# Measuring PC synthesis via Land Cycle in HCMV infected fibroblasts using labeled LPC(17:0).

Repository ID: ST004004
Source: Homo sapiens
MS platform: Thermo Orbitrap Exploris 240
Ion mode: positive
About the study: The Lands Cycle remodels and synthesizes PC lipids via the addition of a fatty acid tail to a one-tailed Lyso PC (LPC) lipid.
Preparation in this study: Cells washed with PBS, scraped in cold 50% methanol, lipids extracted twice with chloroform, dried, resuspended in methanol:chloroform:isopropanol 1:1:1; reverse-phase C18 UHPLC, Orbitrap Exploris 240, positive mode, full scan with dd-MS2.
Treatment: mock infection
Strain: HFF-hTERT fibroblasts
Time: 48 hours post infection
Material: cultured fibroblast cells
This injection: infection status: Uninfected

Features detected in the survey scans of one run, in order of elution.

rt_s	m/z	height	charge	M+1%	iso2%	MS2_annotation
431	506.493	1.9e6	1	49	-	C33H65NO3 [M+H-H2O]+
432	832.585	1.4e7	1	53	-	PC 40:7, C48H82NO8P [M+H]+
432	908.621	2.2e6	1	65	-
432	920.621	1.2e6	1	56	-	PI 39:3, C48H87O13P [M+NH4]+
432	631.566	9.4e5	-	-	-
432	891.596	8.0e5	1	56	-
432	790.537	7.6e6	1	58	18	C45H77NO8P+
432	812.518	1.1e6	-	-	-
432	913.577	9.3e5	1	48	-
433	719.606	2.2e6	1	50	17	C40H83N2O6P [M+H]+
433	746.569	1.5e8	1	46	12
433	692.559	6.6e6	1	42	8	C38H78NO7P [M+H]+
433	704.523	4.0e6	1	47	-
435	808.585	7.9e7	1	53	-
435	731.606	4.3e7	1	48	13	C41H84N2O6P+
435	766.538	3.0e7	1	47	20	C43H77NO8P+
435	749.578	4.0e6	1	17	-
435	788.519	3.7e6	1	46	-
436	784.585	1.0e8	1	48	-
436	790.559	1.3e7	-	-	-
436	742.538	6.5e6	1	52	-
436	830.567	2.5e6	1	58	-
436	753.588	2.0e6	1	57	-	C41H83N2O6P [M+Na]+
436	698.512	9.6e5	1	48	-
436	827.591	8.9e5	-	-	-
436	536.165	4.2e6	1	46	31
436	674.512	3.3e6	1	37	11
436	813.546	1.7e6	-	-	-
438	791.562	6.5e6	-	-	-
439	716.559	9.6e6	1	46	-
439	796.585	5.9e6	1	59	-	C45H82NO8P [M+H]+
439	775.594	1.6e6	1	23	-
439	845.601	1.3e6	1	51	-
439	905.695	9.3e5	-	-	-
439	834.525	9.2e5	-	-	-
439	840.575	8.1e5	-	-	-
440	773.588	2.7e7	-	-	-
440	730.538	4.5e6	1	41	-	C40H77NO8P+
440	812.543	3.2e6	-	-	-
440	821.602	2.7e6	-	-	-
440	794.567	2.6e6	-	-	-
440	826.557	1.2e6	1	47	-
440	804.577	1.2e6	1	57	-
440	1251.830	8.1e5	1	73	35
440	792.556	3.0e6	1	63	-
441	756.551	1.2e7	1	48	-
441	692.523	1.8e6	1	49	18	C37H75NO8P+
442	734.569	3.6e8	1	46	11
442	772.585	6.0e7	-	-	-	C43H83NO8P+
442	558.473	2.5e7	1	36	6
442	642.566	1.5e7	1	41	8
442	794.626	3.9e6	1	56	-
442	563.428	2.8e6	1	38	-
442	628.551	2.3e6	1	46	15
442	795.571	1.2e6	-	-	-
443	748.527	3.1e7	1	49	13
443	718.575	2.1e7	1	48	12
443	397.331	1.2e7	1	27	4
443	834.600	1.1e7	1	51	14	C48H84NO8P [M+H]+
443	774.591	7.6e6	-	-	-
443	369.300	5.3e6	1	22	-	C22H41O4+
443	770.510	4.1e6	1	65	-
443	757.621	2.7e6	1	45	-	C43H86N2O6P+
443	600.520	1.8e6	1	45	-
443	1482.087	1.4e6	1	79	-
443	1468.131	1.3e6	1	68	-
443	425.362	1.2e6	-	-	-
443	824.540	1.1e6	1	44	-
444	766.574	8.0e6	1	45	-
444	742.574	3.2e6	1	43	-
444	704.558	2.8e6	1	42	-
444	700.528	2.2e6	-	-	-	C39H74NO7P [M+H]+
444	1458.091	1.0e6	-	-	-
444	1494.147	3.3e6	1	70	-
444	721.645	2.2e6	1	51	-
444	934.637	1.3e6	-	-	-
444	1530.085	1.0e6	-	-	-
445	560.501	2.0e6	1	42	-
446	724.527	5.0e7	1	45	11	C41H75NO7P+
446	520.509	2.4e7	1	35	6
446	538.519	1.1e7	1	41	8	Cer 34:1;O2, C34H67NO3 [M+H]+
446	1484.106	7.2e6	1	111	41
446	733.621	5.7e6	-	-	-	C41H85N2O6P [M+H]+
446	745.594	3.9e6	-	-	-
446	746.510	3.5e6	1	67	-	C41H74NNaO7P+
446	1544.158	2.4e6	1	90	-
446	639.640	2.0e6	-	-	-
446	1571.182	1.5e6	-	-	-
446	502.498	1.5e6	-	-	-
446	1506.086	1.3e6	1	139	-
446	820.642	1.0e6	-	-	-
446	1520.163	2.2e7	1	97	51
446	764.597	5.0e6	1	11	-
446	706.574	2.7e6	1	46	-
446	1321.082	2.4e6	1	38	-
446	701.530	1.3e6	-	-	-
447	1543.148	1.1e6	-	-	-
447	805.626	1.1e6	-	-	-
447	1442.058	1.0e6	1	135	-
447	771.574	2.4e6	2	97	-
447	1320.080	1.8e6	-	-	-
447	816.574	1.2e6	-	-	-
447	1151.364	1.1e6	2	152	-
448	760.585	1.4e9	1	48	13
448	718.538	6.4e7	1	44	10	C39H77NO8P+
448	763.626	3.7e6	1	28	-
448	680.480	2.7e6	-	-	-
448	1500.096	2.5e6	1	115	69
448	783.637	1.5e6	-	-	-
448	804.622	1.3e6	-	-	-
448	358.201	9.3e5	-	-	-
449	782.567	3.0e7	1	43	-	C42H82NNaO8P+
449	748.585	2.2e7	1	46	16	C41H83NO8P+
449	774.543	1.3e7	1	44	13	C45H77NO7P+
449	1478.115	7.7e6	1	76	44
449	744.590	7.3e6	-	-	-
449	768.589	6.4e6	1	53	-
449	792.590	4.5e6	-	-	-
449	740.520	4.4e6	1	47	-
449	1534.117	2.2e6	1	71	-
449	577.519	2.0e6	-	-	-	C37H69O4+
449	1132.771	2.0e6	-	-	-
449	1436.068	1.9e6	1	94	-
449	798.540	1.9e6	-	-	-
449	712.528	1.1e6	-	-	-
449	829.678	1.1e6	-	-	-
449	746.596	9.1e5	-	-	-
449	663.454	1.0e7	1	52	13
449	1510.120	3.6e6	1	89	-
449	764.573	2.6e6	1	71	-
449	822.602	2.0e6	1	51	-
449	783.068	1.2e6	-	-	-
449	850.555	1.1e6	-	-	-
449	1468.924	9.5e5	-	-	-
449	1468.074	8.3e5	1	124	-
450	681.484	1.2e6	-	-	-
451	750.543	3.6e7	1	52	16	C43H77NO7P+
451	1546.178	6.1e6	1	101	44
451	772.524	4.0e6	1	54	-
451	818.606	3.4e6	1	62	-
451	793.593	2.5e6	-	-	-
451	730.573	1.7e6	-	-	-
451	1512.125	1.5e6	-	-	-
451	1527.117	1.2e6	1	72	-
451	745.621	7.9e5	-	-	-
452	1337.866	2.3e6	1	75	-
452	1359.849	2.3e6	1	98	33
452	1536.135	2.1e6	1	93	-
452	688.527	1.3e6	-	-	-
452	1265.845	7.6e6	1	74	30
453	1287.828	1.8e6	1	65	-
454	1488.098	3.2e6	1	95	50
454	1552.128	1.9e6	1	123	-
454	565.567	1.4e6	-	-	-
454	1494.090	1.3e6	1	93	-
454	845.675	1.2e6	1	51	-
454	798.093	9.4e5	-	-	-
454	786.600	8.8e8	1	49	13
454	744.554	9.5e7	1	45	14
454	808.582	2.0e7	1	52	-
454	834.601	1.5e7	1	48	-
454	794.605	1.4e7	1	52	13
454	792.553	1.2e7	1	47	-	C45H79NO8P+
454	1572.194	8.6e6	1	98	48
454	798.600	8.5e6	1	55	-
454	1530.147	7.5e6	1	96	47
454	766.536	6.7e6	1	45	-
454	732.589	3.5e6	1	38	-
454	1504.131	3.2e6	1	90	-
454	1596.194	1.6e6	1	38	-
454	1579.152	1.4e6	-	-	-
454	1291.862	1.4e6	1	47	-
454	824.557	1.2e6	-	-	-
454	1354.895	1.1e6	1	65	-
454	1120.771	9.7e5	1	54	-
454	546.524	9.0e5	-	-	-
454	830.639	8.7e5	-	-	-
455	738.543	3.2e6	-	-	-	C42H77NO7P+
455	603.534	2.1e6	1	48	-	C39H71O4+
455	1510.083	1.2e6	1	72	-
455	1578.147	7.9e5	-	-	-
455	814.535	8.8e5	1	64	-
456	776.560	3.4e6	1	59	13	C45H79NO7P+
456	1554.145	2.1e6	1	82	34
456	1512.097	1.6e6	1	88	52
456	1535.091	1.1e6	1	123	84
456	762.543	1.0e6	-	-	-
457	540.535	6.6e6	1	35	9
457	771.563	1.3e6	-	-	-
457	810.600	5.3e7	1	53	-	C46H85NO8P+
457	768.554	4.1e7	1	48	-
458	832.583	2.7e6	1	44	-
458	1576.130	7.9e5	1	88	-
459	790.535	5.1e6	1	50	-
459	676.528	1.6e6	1	38	-	C37H74NO7P [M+H]+
459	739.547	1.4e6	-	-	-
459	876.570	1.0e6	-	-	-
460	718.574	1.7e7	1	46	-	C40H80NO7P [M+H]+
460	860.617	1.6e6	-	-	-
460	820.621	1.9e6	1	45	-	PC O-40:6, C48H86NO7P [M+H]+
461	534.524	1.3e6	1	36	-	Cer 35:1;O2, C35H69NO3 [M+H-H2O]+
461	754.536	9.4e5	1	45	-
462	816.550	1.1e6	-	-	-
463	774.601	6.3e7	1	47	13
463	720.590	2.2e7	1	43	10
463	764.640	1.4e7	1	54	14
463	794.569	5.9e6	1	56	-	C45H81NO8P+
463	809.653	4.0e6	1	49	20
463	796.581	3.1e6	-	-	-
463	797.653	2.3e6	1	44	20	C46H90N2O6P+
463	812.616	4.5e7	-	-	-	C46H86NO8P [M+H]+
463	836.616	1.8e7	1	53	-
463	726.543	1.4e7	1	48	-
463	824.616	3.7e6	1	52	-	C47H87NO8P+
463	1108.772	3.1e6	1	80	23
463	748.526	2.7e6	1	41	-
463	1130.753	1.7e6	1	83	29
463	638.656	1.1e6	-	-	-
463	758.605	9.9e5	1	50	-
463	742.572	9.4e5	1	38	-
464	537.535	4.3e6	1	37	7	C34H69N2O2+
464	858.598	1.0e6	1	44	-
465	724.525	6.3e6	1	45	-	C39H76NO7P [M+Na]+
465	746.508	1.2e6	1	46	-
465	702.543	3.7e7	1	43	11	C39H76NO7P [M+H]+
465	813.620	2.4e7	-	-	-
465	759.637	9.8e6	1	49	14	C43H88N2O6P+
465	610.184	2.3e6	1	43	37
465	1404.080	1.0e6	1	98	46
465	764.558	9.2e5	1	53	-
466	744.590	2.2e7	1	47	-
466	614.535	1.3e7	1	38	10
466	1134.787	1.2e7	1	73	28
466	1156.768	9.6e6	1	63	27
466	698.629	9.5e6	1	48	10
466	684.614	2.1e6	1	37	-
466	862.632	2.0e6	-	-	-	C50H89NO8P+
466	453.394	1.2e6	1	34	-	C28H53O4+
466	1151.813	1.1e6	1	76	-
466	766.572	1.0e6	1	48	-
467	619.491	2.0e6	1	36	7
469	746.606	4.8e7	1	48	12
469	800.616	1.6e7	1	50	16	C45H86NO8P [M+H]+
469	822.598	8.0e5	1	55	-
470	720.554	1.2e6	1	47	-	C39H79NO8P+
470	785.653	2.0e7	1	50	-	C45H90N2O6P+
470	728.559	1.2e7	1	46	13
470	750.541	3.2e6	1	43	-	C41H78NNaO7P+
470	807.635	1.9e6	1	45	-	C45H89N2NaO6P+
471	776.559	7.6e6	1	56	-	C45H79NO7P+
471	798.541	2.1e6	1	48	-	C45H78NNaO7P+
472	762.601	4.1e7	1	45	12
472	770.605	5.4e6	1	49	-
472	740.559	1.3e6	1	36	-
473	591.459	4.5e6	1	38	9
473	774.541	3.6e6	1	57	-
473	628.551	2.3e6	1	54	12
474	586.504	3.3e7	1	34	7	C34H64O6 [M+NH4]+
474	670.598	2.0e7	1	44	12
474	752.559	1.9e7	1	50	-	C43H79NO7P+
474	397.331	7.8e6	1	27	4
474	425.363	7.3e6	1	26	6	C26H49O4+
474	796.621	6.6e6	1	48	-
474	656.582	3.5e6	1	55	10
474	792.551	2.7e6	1	51	-
474	369.300	1.6e6	1	25	-	C22H41O4+
474	863.635	1.2e6	-	-	-
474	613.515	9.8e5	-	-	-
474	770.569	2.0e7	1	43	-
474	838.632	1.1e7	1	53	18
474	761.652	1.4e6	1	55	-	C43H90N2O6P+
474	1498.119	9.1e5	1	130	52
475	746.570	5.1e7	1	45	12
475	772.621	1.1e7	1	54	12
475	1361.865	1.8e6	1	88	29
475	1534.178	1.6e6	1	89	32
475	605.550	1.5e6	1	32	-	C39H73O4+
475	1339.883	1.4e6	1	103	35
475	1492.131	1.4e6	1	84	55
475	1514.112	1.0e6	1	95	-
475	734.604	1.0e6	-	-	-
475	1576.226	8.3e5	1	102	-
476	788.616	3.4e8	1	49	14	PC 36:1, C44H86NO8P [M+H]+
476	811.668	3.8e7	1	55	15	SM 42:3;O2, C47H91N2O6P [M+H]+
476	768.552	7.1e6	1	48	-	C41H80NNaO8P+
476	548.540	2.6e6	1	44	-	C36H70NO2+
476	1516.126	1.6e6	1	89	39
476	946.718	1.1e6	1	70	-
476	847.689	1.0e6	1	48	-
476	566.550	1.4e6	1	45	-	Cer 36:1;O2, C36H71NO3 [M+H]+
476	822.634	8.1e5	-	-	-
477	826.574	8.3e5	1	64	31
478	792.628	1.6e6	-	-	-
478	810.598	1.7e7	1	50	-	C44H86NNaO8P+
478	796.585	3.4e6	1	58	-
478	833.650	2.8e6	1	58	-	C47H91N2O6P [M+Na]+
478	811.101	9.7e5	-	-	-
478	879.589	8.2e5	-	-	-
479	778.575	4.4e6	1	54	17	C45H81NO7P+
479	972.734	3.8e6	1	64	22	Hex2Cer 42:2;O2, C54H101NO13 [M+H]+
479	994.716	2.2e6	1	72	25
479	826.632	2.1e6	1	47	-	C47H89NO8P+
479	716.559	1.3e6	1	56	-	C40H78NO7P [M+H]+
479	558.509	1.2e6	1	33	-
479	662.608	1.1e6	-	-	-	C42H80NO4+
479	642.602	1.1e6	1	64	-
479	663.612	8.1e5	-	-	-
479	800.557	1.2e6	1	52	-	C45H80NNaO7P+
479	523.472	8.4e5	1	39	-
480	772.585	5.2e6	1	63	-
480	787.669	3.9e6	-	-	-
480	776.616	2.2e6	1	50	13	PC 35:0, C43H86NO8P [M+H]+
480	523.519	2.0e6	1	36	-	C33H67N2O2+
480	773.654	1.6e6	1	57	18	C44H90N2O6P+
480	878.585	1.6e6	-	-	-
480	624.640	1.2e6	1	43	-
480	760.620	9.1e5	-	-	-	C43H87NO7P+
481	794.567	1.4e6	1	57	-
483	814.632	4.5e7	1	49	14
483	799.669	1.4e7	1	52	14	C46H92N2O6P+
483	836.614	2.8e6	1	56	-
483	821.651	1.6e6	1	22	-
485	754.575	5.6e6	1	47	-	C43H80NO7P [M+H]+
485	776.557	1.9e6	1	51	-
486	668.619	1.9e6	1	47	12
486	589.480	1.7e6	1	40	7
486	549.488	1.2e6	1	40	7	C35H65O4+
486	584.525	2.0e6	1	40	7	DG 32:1, C35H66O5 [M+NH4]+
487	864.648	1.6e6	1	59	-	PC 42:5, C50H90NO8P [M+H]+
488	684.203	3.4e6	1	64	47
489	1136.803	6.9e6	1	66	26
489	1158.784	4.8e6	1	71	26
492	694.634	1.0e6	1	58	13
492	1162.819	8.9e5	1	76	32
493	663.454	5.2e7	1	45	11
493	764.574	3.3e7	1	52	14
493	680.480	1.2e7	1	46	12
493	750.559	1.1e7	1	53	26
493	730.575	7.2e6	1	45	12	C41H81NO7P+
493	685.436	3.8e6	1	43	8
493	802.632	3.8e6	1	53	17
493	722.527	3.6e6	1	41	11
493	780.591	1.8e6	1	59	-	C45H82NO7P [M+H]+
493	610.540	1.6e6	1	42	-
493	736.543	1.5e6	1	60	16
493	1342.926	1.5e6	1	106	42
493	707.491	1.4e6	1	45	-
493	825.685	1.1e6	1	64	24
493	842.655	9.9e5	-	-	-
493	615.496	8.9e5	1	34	-
493	682.683	8.5e5	1	41	-
493	787.669	3.6e7	1	50	14
493	809.651	4.2e6	1	53	-
493	748.621	3.3e6	1	51	15
494	565.567	3.8e6	1	38	7
494	784.666	2.4e6	1	48	12	HexCer 40:1;O2, C46H89NO8 [M+H]+
494	806.648	1.9e6	1	47	14
494	666.687	8.9e5	1	48	-
494	801.684	1.6e6	1	55	14
496	840.648	5.8e6	1	53	-
496	798.601	3.7e6	1	60	-
496	798.637	2.0e6	1	52	-
496	820.583	1.0e6	1	57	-	C45H84NNaO8P+
496	813.684	1.9e8	1	53	15	SM 42:2;O2, C47H93N2O6P [M+H]+
496	835.666	2.3e7	1	52	14	C47H93N2NaO6P+
496	903.653	1.8e6	1	47	-
496	828.648	1.7e6	1	62	17
496	839.679	1.1e6	1	45	14
496	851.639	9.8e5	1	63	-
496	824.652	7.9e5	1	64	-
497	810.682	6.8e6	1	47	12	HexCer 42:2;O2, C48H91NO8 [M+H]+
497	836.168	1.7e6	1	19	-
497	832.663	4.7e6	1	59	19
497	774.637	2.7e6	1	50	17
497	756.590	1.4e6	1	49	-
497	911.803	1.4e6	1	73	15
497	792.671	8.2e5	1	44	-
501	774.601	1.4e6	1	51	-
502	974.750	3.1e6	1	60	20	Hex2Cer 42:1;O2, C54H103NO13 [M+H]+
502	996.732	2.4e6	1	56	20
502	866.663	2.3e6	1	57	-
504	698.629	1.7e7	1	45	11
504	425.363	3.8e6	1	28	4	C26H49O4+
504	839.701	3.4e6	1	57	15
504	684.614	3.3e6	1	45	10
504	656.583	2.0e6	1	42	10
504	790.687	1.3e6	1	25	8
504	614.535	1.9e7	1	42	9	C36H68O6 [M+NH4]+
504	816.648	5.5e6	1	49	14	C46H90NO8P [M+H]+
504	619.491	5.3e6	1	37	7
504	453.394	2.5e6	1	30	7	C28H53O4+
506	800.617	1.3e6	1	60	-	C45H87NO8P+
507	642.566	5.4e6	1	40	9	C38H76NO6+
507	726.661	3.6e6	1	47	15
507	647.522	1.2e6	1	45	11
507	816.703	4.5e6	1	28	6
507	591.496	1.7e6	1	45	9
507	586.540	1.7e6	1	40	9	DG 32:0, C35H68O5 [M+NH4]+
508	670.635	1.3e6	1	44	13
509	551.503	1.5e6	1	37	9
